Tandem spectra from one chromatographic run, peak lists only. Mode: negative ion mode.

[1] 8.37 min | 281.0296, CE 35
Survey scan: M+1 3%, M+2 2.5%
mz,intensity
50.9447,3
53.9944,3
78.9575,99
140.0102,100
223.8474,4

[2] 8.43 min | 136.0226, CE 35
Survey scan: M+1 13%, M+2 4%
mz,intensity
73.0191,26
73.9950,5
74.0224,17
74.9985,4
75.0072,4
76.0106,5
91.0296,5
92.0332,3
109.9404,14
118.0122,100
136.0226,42

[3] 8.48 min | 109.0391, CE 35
mz,intensity
53.3753,31
57.4479,26
57.4508,24
64.5637,25
68.6284,34
78.9574,100
83.0122,47
98.3652,33

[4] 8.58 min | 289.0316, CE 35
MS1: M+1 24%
mz,intensity
78.9575,16
96.9681,100
133.0124,2
138.9784,4

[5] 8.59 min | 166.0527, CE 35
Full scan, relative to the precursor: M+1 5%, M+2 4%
mz,intensity
79.9558,38
80.9637,3
166.0528,100

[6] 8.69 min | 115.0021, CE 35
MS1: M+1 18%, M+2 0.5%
mz,intensity
71.0123,100
115.0021,12

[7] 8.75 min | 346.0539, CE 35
mz,intensity
77.9301,6
78.9576,100
96.9681,33
128.0334,9
134.0454,14
284.6855,8

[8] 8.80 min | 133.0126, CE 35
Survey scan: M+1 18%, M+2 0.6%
mz,intensity
71.0123,47
72.9915,9
89.0229,7
115.0021,100
133.0126,37

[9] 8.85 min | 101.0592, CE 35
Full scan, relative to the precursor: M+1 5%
mz,intensity
50.2492,48
56.8704,61
59.0124,100
60.3100,63
60.7317,84
64.0017,50

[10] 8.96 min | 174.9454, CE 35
mz,intensity
77.1034,4
78.9575,100
87.0074,6
102.9324,3
133.0317,4
134.0353,11
158.9241,18

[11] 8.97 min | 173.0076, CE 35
mz,intensity
71.0123,5
76.9685,4
94.9790,3
99.0073,3
131.0807,7
142.9971,4
154.9458,100

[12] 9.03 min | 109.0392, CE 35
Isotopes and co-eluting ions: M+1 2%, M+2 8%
mz,intensity
78.9574,100
83.0122,68
83.0486,42
94.9377,37

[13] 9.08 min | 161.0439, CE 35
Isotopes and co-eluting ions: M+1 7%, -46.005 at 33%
mz,intensity
56.9943,100
57.9976,12
67.9547,12
78.9575,30
96.9647,79
101.0227,25
104.0616,12
121.0502,36
121.8656,13
122.9658,83
140.9766,93

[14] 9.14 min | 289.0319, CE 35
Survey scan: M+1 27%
mz,intensity
78.9575,37
96.9681,100
198.9519,13
200.9173,12

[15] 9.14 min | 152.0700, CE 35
mz,intensity
79.9559,66
152.0700,100

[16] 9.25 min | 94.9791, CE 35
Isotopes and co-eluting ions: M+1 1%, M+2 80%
mz,intensity
76.9686,100
94.9791,55

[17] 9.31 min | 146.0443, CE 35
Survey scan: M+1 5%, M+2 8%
mz,intensity
102.0545,100
128.0338,52
146.0443,37

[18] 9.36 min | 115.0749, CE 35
mz,intensity
63.9279,7
71.0124,76
71.0486,24
103.1332,8
115.0749,100

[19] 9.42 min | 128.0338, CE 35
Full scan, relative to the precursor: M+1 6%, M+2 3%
mz,intensity
55.9265,2
79.9560,4
82.0283,5
128.0338,100

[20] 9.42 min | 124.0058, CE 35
mz,intensity
79.9557,43
93.0885,4
124.0058,100

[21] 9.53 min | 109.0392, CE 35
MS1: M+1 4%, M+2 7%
mz,intensity
56.0684,35
59.9760,45
71.0124,56
78.9575,100
83.0121,88

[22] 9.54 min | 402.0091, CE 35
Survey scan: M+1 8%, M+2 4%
mz,intensity
78.9575,100
96.9681,4
110.0346,14
158.9240,46
171.1902,2
174.9775,2
176.9351,2
272.9568,8
383.9973,7
402.0113,3

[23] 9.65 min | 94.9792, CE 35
mz,intensity
76.9685,100
94.9791,57

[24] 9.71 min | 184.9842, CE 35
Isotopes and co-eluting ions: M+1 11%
mz,intensity
78.9575,69
80.9637,3
96.9681,100
184.9840,5

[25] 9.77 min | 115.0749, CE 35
mz,intensity
59.0124,6
71.0123,50
71.0487,22
82.8957,6
95.9633,6
115.0749,100

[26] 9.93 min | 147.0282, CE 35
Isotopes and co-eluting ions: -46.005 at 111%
mz,intensity
50.9458,34
54.9183,38
54.9210,41
75.0492,47
85.0281,61
87.0075,86
105.0436,45
139.9198,50
147.0276,100

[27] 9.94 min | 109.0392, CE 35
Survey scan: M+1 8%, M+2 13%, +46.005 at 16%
mz,intensity
62.0039,69
62.9278,77
71.8989,68
78.9572,79
88.9734,100
101.0158,89

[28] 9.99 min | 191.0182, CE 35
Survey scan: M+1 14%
mz,intensity
57.0492,3
71.9066,4
85.0280,30
87.0072,64
101.0228,5
111.0072,100
129.0175,9
191.0186,9

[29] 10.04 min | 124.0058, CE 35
mz,intensity
63.0779,3
79.9558,46
88.9949,3
124.0058,100

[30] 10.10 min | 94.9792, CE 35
mz,intensity
76.9685,100
94.9791,57

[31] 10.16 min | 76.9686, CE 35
mz,intensity
59.9657,1
76.9685,100

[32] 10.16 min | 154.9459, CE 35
mz,intensity
76.9685,1
96.9590,1
143.0063,1
154.9459,100

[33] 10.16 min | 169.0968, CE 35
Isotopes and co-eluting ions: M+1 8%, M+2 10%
mz,intensity
54.8918,3
71.0123,9
73.0612,3
125.0957,8
169.0970,100

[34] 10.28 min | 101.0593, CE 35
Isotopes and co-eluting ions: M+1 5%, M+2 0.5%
mz,intensity
56.9944,8
60.9916,3
71.0124,1
101.0593,100

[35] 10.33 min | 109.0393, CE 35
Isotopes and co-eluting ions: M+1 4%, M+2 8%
mz,intensity
56.5689,39
60.4030,45
60.4099,36
61.1649,39
67.0174,100
73.1697,41
76.7588,49
79.4825,45
83.0122,98
83.6113,43
91.7611,45
98.4439,51
107.3189,51

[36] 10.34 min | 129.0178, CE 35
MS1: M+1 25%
mz,intensity
58.9924,29
68.9942,25
85.0280,100
129.0173,8

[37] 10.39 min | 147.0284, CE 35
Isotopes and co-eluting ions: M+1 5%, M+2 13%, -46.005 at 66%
mz,intensity
85.0280,45
87.0072,100
129.0180,53
147.0277,88

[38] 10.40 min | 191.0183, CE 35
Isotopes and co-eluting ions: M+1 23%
mz,intensity
57.0330,3
85.0279,35
87.0072,57
111.0072,100
129.0176,6
191.0187,7

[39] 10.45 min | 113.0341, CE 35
mz,intensity
63.9479,13
68.9942,100
94.9795,17
113.0339,30

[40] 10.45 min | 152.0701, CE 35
mz,intensity
59.4221,78
61.7649,82
64.4702,89
64.6741,82
67.8221,100
71.3690,77
71.5766,88
96.6351,87
99.5669,83
125.3707,95

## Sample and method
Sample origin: Mus musculus
Acquired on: Thermo Q Exactive Orbitrap
Study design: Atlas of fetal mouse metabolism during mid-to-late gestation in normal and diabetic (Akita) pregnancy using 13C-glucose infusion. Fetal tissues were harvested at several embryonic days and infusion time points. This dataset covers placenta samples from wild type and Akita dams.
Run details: material: placenta; genotype: wild type; method: HILIC, polarity switching, 13C-glucose tracing; chromatography: HILIC; SeQuant ZIC-HILIC (150 x 2.1mm,5um)
Project: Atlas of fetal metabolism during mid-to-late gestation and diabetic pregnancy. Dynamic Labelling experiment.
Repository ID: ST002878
